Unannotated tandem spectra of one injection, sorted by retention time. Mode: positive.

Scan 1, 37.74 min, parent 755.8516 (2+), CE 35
m/z;norm. int. [%]
310.170;23
407.252;24
587.229;24
588.258;12
591.457;36
592.484;17
601.347;12
660.827;14
669.296;23
673.985;13
674.672;36
683.245;100
684.167;17
726.534;18
738.419;16
739.125;33
747.275;29
920.369;18
921.496;18
924.500;50
925.521;44
926.586;16
958.038;15
1038.503;37
1039.672;23
1104.541;27
1105.470;24
1201.669;73
1202.646;74
1203.659;22
1267.573;26
1268.615;15
1348.835;13
1364.676;92
1365.733;98
1366.743;31

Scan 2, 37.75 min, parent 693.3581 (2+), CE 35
m/z;norm. int. [%]
369.247;4
372.210;3
503.303;13
511.305;3
528.255;9
529.304;4
597.351;8
619.279;15
620.004;7
628.095;12
641.609;4
642.465;4
659.307;33
660.415;9
675.734;5
676.441;7
684.451;100
685.159;90
709.684;9
710.431;32
711.377;13
712.370;4
727.464;9
772.446;10
773.518;5
865.674;3
866.504;19
867.437;8
868.477;4
883.557;6
1000.493;12
1001.386;7
1108.466;5
1129.640;10
1130.624;6
1237.675;4

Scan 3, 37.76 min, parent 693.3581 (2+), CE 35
m/z;norm. int. [%]
503.289;6
504.326;4
528.348;5
529.358;3
597.330;3
598.428;2
619.372;4
620.133;9
628.383;6
629.040;4
642.369;2
659.366;11
660.367;9
661.346;2
676.321;4
677.061;3
685.167;100
686.095;8
710.340;14
711.443;14
712.451;4
727.468;2
728.566;2
772.538;4
773.450;4
866.477;6
867.509;8
868.558;3
884.537;3
1000.610;3
1001.540;8
1002.596;3
1109.643;2
1129.724;2
1130.547;4
1238.508;2

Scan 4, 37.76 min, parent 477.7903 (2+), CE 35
m/z;norm. int. [%]
245.204;3
327.311;2
347.298;1
355.782;10
362.786;5
398.342;13
403.536;14
404.379;1
412.354;100
414.602;1
454.859;2
459.833;2
468.966;13
541.474;1
582.376;2
628.368;2
710.512;33
711.577;5
724.459;2
784.714;3
823.532;4

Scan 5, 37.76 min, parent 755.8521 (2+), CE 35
m/z;norm. int. [%]
310.243;22
407.281;23
473.219;13
587.270;27
588.375;15
591.415;31
592.476;22
602.030;27
661.101;16
669.348;23
674.223;33
675.002;16
683.164;98
684.029;25
726.445;24
738.761;33
739.523;17
746.935;12
747.543;29
920.418;19
921.409;20
924.510;49
925.581;49
957.858;24
1038.565;33
1039.686;30
1104.534;30
1105.528;22
1201.603;64
1202.649;93
1203.528;18
1267.686;15
1268.646;17
1364.625;64
1365.663;100
1366.758;42

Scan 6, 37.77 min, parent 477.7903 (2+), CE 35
m/z;norm. int. [%]
245.235;4
327.230;1
347.127;1
355.950;7
362.710;3
363.338;2
390.024;1
398.474;10
403.235;3
403.921;9
412.447;100
413.414;2
414.315;2
419.653;1
454.893;3
460.445;2
469.024;14
469.967;1
582.589;2
628.430;2
710.513;31
711.531;9
724.525;3
784.679;1
823.592;4
824.681;2

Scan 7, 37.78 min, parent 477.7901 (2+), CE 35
m/z;norm. int. [%]
245.181;4
327.272;2
347.247;2
355.814;7
362.701;5
376.810;1
398.346;11
403.603;12
404.329;1
412.332;100
414.602;1
454.768;1
459.806;1
468.982;12
582.358;2
628.524;2
710.523;35
711.591;4
724.548;4
784.556;2
823.594;4

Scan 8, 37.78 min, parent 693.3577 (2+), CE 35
m/z;norm. int. [%]
369.255;1
372.211;2
503.287;5
504.326;3
528.277;4
529.350;2
597.392;4
598.469;3
610.664;2
619.657;8
620.516;3
628.531;5
642.325;2
659.372;12
660.344;10
676.616;7
685.135;100
686.086;9
710.471;13
711.439;12
712.491;5
727.404;2
728.443;3
772.573;5
773.521;4
866.564;4
867.558;8
868.636;2
884.506;3
1000.564;3
1001.511;6
1002.571;2
1129.592;2
1130.572;5
1131.556;1
1238.510;2

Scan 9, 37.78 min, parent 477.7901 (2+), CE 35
m/z;norm. int. [%]
245.272;3
327.262;2
347.029;1
355.888;7
362.889;4
398.535;12
403.619;11
404.321;2
412.453;100
413.552;3
454.972;2
460.177;2
469.045;13
469.946;1
582.381;2
628.395;2
710.486;33
711.497;12
724.542;4
725.586;2
784.765;3
823.498;4
824.589;2

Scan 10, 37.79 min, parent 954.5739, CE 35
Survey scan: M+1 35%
m/z;norm. int. [%]
327.308;9
384.293;6
410.264;7
414.244;12
480.214;5
497.409;7
541.310;11
565.417;5
582.410;4
628.297;7
676.418;5
693.398;16
707.625;11
710.317;27
728.475;5
767.659;15
778.608;19
784.563;7
788.376;7
789.581;4
795.506;55
805.952;7
806.602;21
823.580;59
841.669;100
860.658;8
861.646;7
883.513;4
894.132;5
895.069;7
919.662;28
924.194;4
924.810;22
927.385;7
936.689;44
937.872;15

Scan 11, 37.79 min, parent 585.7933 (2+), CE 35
m/z;norm. int. [%]
240.060;4
258.112;18
276.075;13
371.201;4
389.192;37
390.320;3
431.443;6
439.332;3
448.615;4
449.327;4
463.182;4
503.911;8
512.826;10
544.327;13
552.363;6
562.453;34
563.394;3
567.892;14
568.694;5
576.943;12
609.306;18
619.542;7
722.457;14
764.458;49
765.536;8
782.436;73
783.442;14
877.532;44
878.457;11
885.430;13
895.524;73
896.606;13
1006.567;56
1007.586;10
1024.572;100
1025.712;18

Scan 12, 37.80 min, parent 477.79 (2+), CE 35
m/z;norm. int. [%]
245.179;3
327.386;2
355.797;8
362.735;7
389.791;1
398.488;12
403.608;13
412.369;100
414.206;1
419.246;1
454.830;1
460.090;2
468.990;11
582.441;2
628.357;2
710.523;35
711.506;5
724.619;4
784.583;2
823.472;4
824.591;1

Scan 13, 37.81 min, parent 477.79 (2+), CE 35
m/z;norm. int. [%]
245.171;4
327.280;2
347.251;1
355.649;6
356.434;2
362.939;6
389.587;2
398.327;10
398.992;4
403.577;10
404.372;2
412.402;100
413.433;2
414.360;1
454.830;1
460.179;2
468.787;8
469.504;9
582.540;2
628.446;2
710.472;29
711.553;9
724.501;4
725.600;2
784.578;2
823.524;4
824.620;1

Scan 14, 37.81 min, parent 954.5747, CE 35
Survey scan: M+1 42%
m/z;norm. int. [%]
327.294;7
384.253;5
386.319;5
410.264;8
414.356;15
497.219;9
541.546;8
582.431;5
628.528;8
665.628;8
693.403;20
707.537;7
710.482;37
761.621;5
767.645;18
770.055;5
778.591;18
784.595;5
788.523;5
789.623;10
795.615;77
798.490;4
799.405;5
805.474;4
806.467;43
823.599;71
841.118;12
841.725;100
860.922;8
861.612;7
883.608;5
919.653;29
921.645;4
924.599;28
936.665;57
937.687;19

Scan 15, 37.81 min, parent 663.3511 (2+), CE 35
m/z;norm. int. [%]
213.071;2
285.962;1
315.123;2
342.063;3
429.210;10
443.431;1
461.214;22
520.891;27
548.318;2
570.553;3
574.275;13
581.289;9
590.281;4
597.364;2
630.759;2
645.606;4
654.614;4
728.985;2
729.661;5
752.310;11
800.600;2
830.658;4
847.535;3
865.488;53
879.517;2
880.627;1
897.598;30
966.559;3
979.548;7
984.492;14
1040.651;18
1062.128;2
1080.563;5
1161.599;10
1162.610;3
1179.598;100

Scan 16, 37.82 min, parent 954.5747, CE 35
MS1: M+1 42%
m/z;norm. int. [%]
297.237;6
327.282;12
384.282;6
386.380;7
414.300;22
497.257;9
541.282;16
582.619;7
628.382;7
665.403;9
693.490;22
694.447;10
707.534;6
710.542;30
711.530;12
767.482;20
768.580;7
778.642;18
779.606;10
784.538;14
789.604;9
795.529;72
796.601;32
806.491;32
807.575;19
823.590;67
824.634;37
841.637;100
842.574;56
919.690;39
920.642;17
924.665;31
925.773;20
936.679;52
937.610;47
938.656;13

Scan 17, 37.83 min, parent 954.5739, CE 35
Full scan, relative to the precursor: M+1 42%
m/z;norm. int. [%]
297.126;6
327.279;10
382.324;4
384.158;5
410.293;7
414.389;13
523.322;4
541.474;8
565.397;7
582.350;7
594.381;5
628.409;9
665.564;8
675.594;4
676.637;4
682.560;5
693.458;19
707.634;7
710.504;38
728.541;8
767.470;18
778.487;12
784.557;10
788.525;9
795.527;78
806.427;43
823.540;59
841.594;100
860.758;12
919.042;7
919.643;29
920.648;5
924.667;34
927.418;8
936.641;49
937.630;19

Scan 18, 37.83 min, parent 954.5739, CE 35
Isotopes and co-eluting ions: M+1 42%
m/z;norm. int. [%]
327.254;15
384.211;10
414.273;30
541.560;13
582.466;10
628.324;12
629.576;11
665.569;9
693.541;20
694.540;15
707.765;13
710.499;38
711.457;18
767.570;14
768.570;15
778.581;20
779.586;25
784.676;13
785.696;12
789.560;10
795.520;60
796.643;66
806.509;29
807.613;28
823.535;82
824.541;59
840.769;10
841.570;100
842.653;100
919.637;41
920.756;29
924.639;28
925.668;27
936.666;58
937.741;86
938.696;16

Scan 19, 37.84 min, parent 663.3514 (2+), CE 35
m/z;norm. int. [%]
315.231;3
342.247;3
429.195;11
461.296;25
520.869;25
521.479;1
548.367;1
570.418;2
574.275;11
581.283;11
581.940;1
590.305;5
597.356;4
645.435;4
646.106;2
654.581;1
703.285;1
729.605;6
752.471;15
765.022;1
830.508;4
847.542;2
865.480;48
879.666;5
880.654;1
897.045;4
897.678;26
966.456;2
979.550;7
984.623;13
1040.729;15
1062.581;1
1080.460;5
1161.692;8
1162.591;3
1179.657;100

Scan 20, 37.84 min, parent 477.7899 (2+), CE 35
m/z;norm. int. [%]
245.268;3
327.292;2
355.896;7
362.837;5
398.358;6
399.063;4
403.641;8
404.407;3
412.493;100
413.366;7
414.512;1
455.071;2
460.168;1
469.055;14
469.946;2
582.452;2
628.406;2
710.486;23
711.509;11
712.606;2
724.475;2
725.555;1
784.614;1
785.704;1
823.525;3
824.567;2

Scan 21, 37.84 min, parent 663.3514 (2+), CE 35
m/z;norm. int. [%]
246.195;3
315.189;4
342.195;3
429.285;13
461.197;29
462.376;3
521.029;38
548.307;2
570.526;2
574.317;11
581.547;13
590.341;10
597.341;3
645.412;3
646.126;3
654.410;6
729.535;5
752.405;14
753.393;2
800.614;4
830.569;5
865.471;65
866.466;9
879.523;4
897.599;35
898.684;7
979.563;9
984.503;19
985.470;4
1040.676;21
1041.731;5
1080.564;6
1161.502;8
1162.526;3
1179.580;100
1180.606;33

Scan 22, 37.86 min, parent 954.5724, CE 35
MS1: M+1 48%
m/z;norm. int. [%]
297.335;6
327.265;15
386.420;7
410.354;7
414.231;12
497.281;7
541.451;12
565.559;6
628.350;9
665.531;9
693.515;18
694.582;8
707.510;10
710.520;30
711.464;12
767.608;16
778.434;19
779.642;10
784.660;9
788.683;7
789.651;7
795.649;59
796.662;31
806.470;41
807.542;18
823.594;70
824.574;31
841.596;100
842.606;47
919.645;37
920.658;22
924.701;22
925.772;15
936.671;57
937.610;48
938.700;9

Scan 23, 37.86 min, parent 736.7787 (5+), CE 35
m/z;norm. int. [%]
405.744;14
527.379;18
642.500;8
700.848;18
713.607;6
718.597;73
719.597;5
760.686;7
785.040;4
789.535;10
810.557;32
811.570;7
866.928;11
882.849;9
889.312;5
933.909;22
934.640;6
951.810;10
957.738;100
958.565;9
1013.731;12
1052.056;11
1052.814;6
1073.716;5
1907.381;4
1936.176;5
1946.101;8
1967.363;16
1970.771;11
1976.469;4
1980.969;9
1988.733;7
1990.431;6
1991.911;9
1994.442;32
1997.114;5

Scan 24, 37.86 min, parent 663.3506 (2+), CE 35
m/z;norm. int. [%]
246.209;2
315.143;4
342.241;4
347.324;2
429.193;10
443.178;2
460.717;2
461.369;24
496.318;2
511.817;2
520.885;28
526.308;3
570.485;4
574.428;11
581.315;7
590.238;7
645.382;5
653.542;2
729.730;4
752.440;14
800.556;4
830.696;4
847.557;2
865.551;63
880.026;2
897.527;35
961.213;1
966.682;2
979.475;4
984.583;18
1040.769;13
1080.593;8
1161.527;8
1162.569;2
1179.073;8
1179.690;100

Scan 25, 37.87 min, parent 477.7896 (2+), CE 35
m/z;norm. int. [%]
245.219;4
327.213;2
356.023;6
362.959;5
398.587;10
403.666;7
404.424;4
412.505;100
413.397;7
414.353;1
419.606;1
455.115;2
460.457;2
469.117;14
470.038;2
582.484;2
628.452;2
710.503;25
711.497;13
712.497;3
724.534;3
725.611;1
784.575;2
785.641;1
823.583;3
824.652;2

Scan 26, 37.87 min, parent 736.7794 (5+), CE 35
m/z;norm. int. [%]
405.801;18
527.409;14
642.498;4
700.816;14
713.664;3
714.490;2
718.682;62
719.847;3
760.519;7
785.040;2
789.449;8
810.565;25
811.599;6
812.615;2
860.050;2
867.034;9
881.907;3
882.767;5
917.327;2
928.195;3
934.121;20
934.872;5
951.913;7
957.835;100
958.864;4
974.011;2
1013.963;8
1052.371;12
1073.840;5
1915.245;3
1937.169;4
1945.615;7
1954.541;2
1972.969;2
1991.921;2
1997.036;2

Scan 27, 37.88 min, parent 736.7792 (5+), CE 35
m/z;norm. int. [%]
284.186;2
405.938;22
527.423;11
528.328;2
642.457;5
700.842;11
711.488;1
713.436;3
718.672;61
719.547;3
725.492;1
743.180;1
760.673;6
785.014;2
789.482;7
810.516;23
811.612;6
859.742;2
867.131;9
882.691;5
928.132;3
934.178;26
952.076;11
957.900;100
1013.971;7
1052.236;11
1073.554;2
1074.357;4
1933.036;2
1977.897;2
1984.269;2
1990.019;11
1991.262;1
1995.732;2
1996.805;1
1999.773;2

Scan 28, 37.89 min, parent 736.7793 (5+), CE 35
m/z;norm. int. [%]
405.811;22
527.429;13
642.449;6
701.009;20
713.181;3
718.592;64
719.863;3
725.524;3
760.514;10
784.972;4
789.567;8
810.516;31
811.567;5
844.665;3
866.927;9
882.366;4
934.003;36
951.539;8
952.283;4
957.708;100
958.468;7
1013.717;8
1052.239;16
1073.722;7
1786.547;4
1953.619;6
1955.380;6
1969.562;3
1975.254;3
1978.921;6
1983.096;4
1983.937;7
1985.020;5
1987.224;3
1995.030;9
1996.554;5

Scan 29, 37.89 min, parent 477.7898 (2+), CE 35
m/z;norm. int. [%]
245.135;6
246.213;1
327.290;3
354.099;1
355.892;10
357.001;2
362.955;6
398.321;8
399.049;8
403.680;12
404.438;5
412.295;100
412.913;67
414.214;3
415.229;1
419.334;1
420.065;1
454.943;3
460.284;1
469.120;27
470.035;4
541.463;1
582.438;2
583.512;1
628.341;3
629.482;1
710.468;38
711.507;22
712.517;4
724.483;4
725.582;2
784.547;2
785.648;1
823.522;5
824.649;5

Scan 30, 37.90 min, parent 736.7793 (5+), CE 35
m/z;norm. int. [%]
264.367;2
405.923;19
527.402;15
528.347;2
642.483;5
700.902;16
711.705;2
714.256;2
718.798;52
721.132;2
760.806;8
785.080;2
789.482;7
810.536;19
811.521;5
812.549;2
813.863;1
844.709;2
867.180;8
882.890;4
927.979;1
928.698;2
934.248;22
951.925;12
957.961;100
1013.943;4
1052.072;11
1052.689;5
1074.223;5
1153.922;2
1910.444;4
1965.898;4
1975.651;1
1978.641;2
1998.497;2
1999.697;2

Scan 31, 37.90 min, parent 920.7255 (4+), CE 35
m/z;norm. int. [%]
527.435;31
528.481;8
810.488;32
811.544;12
812.602;4
843.456;22
859.614;4
867.284;4
948.689;5
951.988;18
957.768;15
958.580;6
980.728;3
1001.548;5
1013.708;4
1035.685;5
1038.717;4
1046.651;7
1052.377;100
1073.927;8
1153.571;16
1154.612;8
1155.620;5
1195.356;4
1231.367;5
1266.559;4
1295.291;5
1323.112;6
1323.963;10
1436.659;7
1941.341;4
1978.126;4
1982.502;9
1984.330;8
1986.446;5
1992.057;5

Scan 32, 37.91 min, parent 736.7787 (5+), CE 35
m/z;norm. int. [%]
405.793;16
406.414;4
527.467;13
577.721;2
642.414;7
700.826;11
713.643;2
718.696;68
719.906;2
720.549;2
760.551;9
785.033;4
789.285;4
810.498;24
811.501;6
844.840;2
867.051;12
882.729;4
928.282;3
934.257;28
951.524;4
952.159;7
957.263;2
957.901;100
959.738;2
1013.887;4
1052.163;12
1052.892;2
1073.887;4
1153.707;2
1154.801;2
1909.157;4
1943.505;3
1946.236;9
1983.354;2
1997.552;2

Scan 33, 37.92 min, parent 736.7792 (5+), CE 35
m/z;norm. int. [%]
284.094;2
405.827;17
527.418;13
642.486;5
700.797;11
713.476;2
714.425;2
718.666;57
725.524;2
760.643;4
789.404;6
810.522;28
811.659;4
867.048;6
881.823;2
882.741;5
916.993;2
928.195;2
933.986;24
951.760;15
957.770;100
959.115;2
1013.862;7
1052.172;10
1073.836;4
1153.641;3
1873.130;3
1945.246;2
1947.755;2
1962.400;2
1967.800;2
1968.645;2
1973.744;3
1975.418;4
1993.655;32
1995.678;3

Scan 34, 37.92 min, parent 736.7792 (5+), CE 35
m/z;norm. int. [%]
284.093;2
405.939;19
527.424;11
528.518;2
642.473;4
700.940;11
713.443;2
714.362;2
718.713;48
719.901;3
760.725;3
789.580;6
810.583;20
811.622;4
852.008;2
859.810;2
867.092;8
882.892;5
917.454;2
934.170;26
935.034;3
951.843;10
952.503;2
957.954;100
959.080;2
1014.029;6
1051.939;4
1052.570;6
1073.784;4
1074.520;2
1940.696;1
1943.565;3
1984.252;3
1985.890;2
1990.682;3
1998.596;10

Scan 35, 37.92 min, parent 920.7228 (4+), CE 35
m/z;norm. int. [%]
527.414;39
528.355;7
810.521;33
811.486;9
812.579;5
843.427;21
859.723;7
867.222;6
881.522;4
948.565;4
951.720;7
952.384;8
957.774;7
958.455;4
1001.157;6
1001.819;5
1014.234;4
1023.960;3
1035.611;6
1038.573;4
1046.465;5
1051.758;9
1052.386;100
1073.759;9
1153.635;21
1154.568;7
1155.906;3
1266.473;5
1323.718;15
1435.758;4
1436.583;6
1953.058;15
1965.125;7
1968.374;19
1975.129;4
1984.256;5

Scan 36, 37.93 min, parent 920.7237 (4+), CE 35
m/z;norm. int. [%]
518.309;5
527.417;62
528.466;17
810.502;52
811.559;16
843.428;19
844.043;5
851.917;6
859.749;11
948.520;5
951.895;24
952.548;9
957.684;6
958.303;10
980.880;5
1001.355;18
1035.722;7
1038.521;10
1040.602;4
1046.293;14
1052.128;100
1052.745;73
1073.927;12
1153.578;31
1154.624;11
1155.844;15
1195.387;7
1266.477;7
1294.972;7
1323.515;19
1324.536;8
1436.121;7
1437.089;9
1943.996;12
1978.401;5
1983.229;5

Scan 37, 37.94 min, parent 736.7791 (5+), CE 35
m/z;norm. int. [%]
284.158;2
405.935;23
430.338;1
518.742;1
527.428;11
528.520;2
642.418;5
643.456;2
700.888;9
713.935;4
718.762;53
720.619;1
725.560;2
760.572;5
761.249;1
789.406;6
790.084;2
810.543;19
811.590;6
859.593;2
867.128;6
882.722;5
928.137;1
934.246;25
951.544;4
952.211;8
957.963;100
1013.746;2
1014.404;2
1052.387;10
1073.938;3
1878.500;2
1967.425;1
1975.086;5
1977.815;2
1994.887;3

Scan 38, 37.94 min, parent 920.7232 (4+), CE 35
m/z;norm. int. [%]
527.473;39
528.405;6
725.489;3
810.497;33
811.575;10
843.422;18
844.184;4
859.728;6
860.768;3
867.203;3
948.713;5
951.977;17
957.979;13
1001.282;10
1002.219;4
1013.737;7
1024.042;3
1035.599;4
1038.634;4
1046.157;7
1051.785;8
1052.411;100
1073.771;7
1153.631;13
1154.681;10
1155.872;8
1195.371;5
1266.536;6
1294.968;5
1323.423;10
1324.424;4
1436.218;4
1932.024;6
1945.763;6
1976.692;5
1986.339;4

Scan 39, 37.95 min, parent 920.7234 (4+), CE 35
m/z;norm. int. [%]
518.371;3
527.398;38
528.500;6
725.555;4
810.510;31
811.524;7
843.598;13
852.341;3
859.669;5
867.131;4
881.522;3
882.705;3
951.776;13
952.584;4
958.091;14
980.949;3
1001.272;11
1002.107;4
1024.841;3
1035.699;4
1038.540;4
1046.195;9
1052.322;100
1073.845;8
1153.594;18
1154.656;7
1155.883;4
1195.575;3
1266.613;6
1295.036;5
1323.303;6
1324.008;9
1435.824;4
1436.691;5
1969.010;4
1975.431;4

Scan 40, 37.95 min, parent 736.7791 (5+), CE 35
m/z;norm. int. [%]
405.924;22
527.425;12
700.803;34
709.411;7
713.719;7
718.559;50
723.442;6
760.722;9
789.193;15
810.563;30
823.327;8
866.869;14
874.424;11
882.863;14
899.406;7
928.228;10
933.987;35
951.650;7
957.684;100
958.862;6
1052.022;26
1824.263;11
1896.538;16
1907.885;19
1913.281;8
1961.818;6
1965.428;7
1972.030;11
1972.652;13
1976.191;6
1988.757;30
1989.748;9
1992.464;7
1994.382;7
1995.029;17
1997.038;6

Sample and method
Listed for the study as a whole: food metagenome, blank sample
MS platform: LTQ-FT (Thermo Fisher Scientific)
This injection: organism: food metagenome; food: Yogurt
Project: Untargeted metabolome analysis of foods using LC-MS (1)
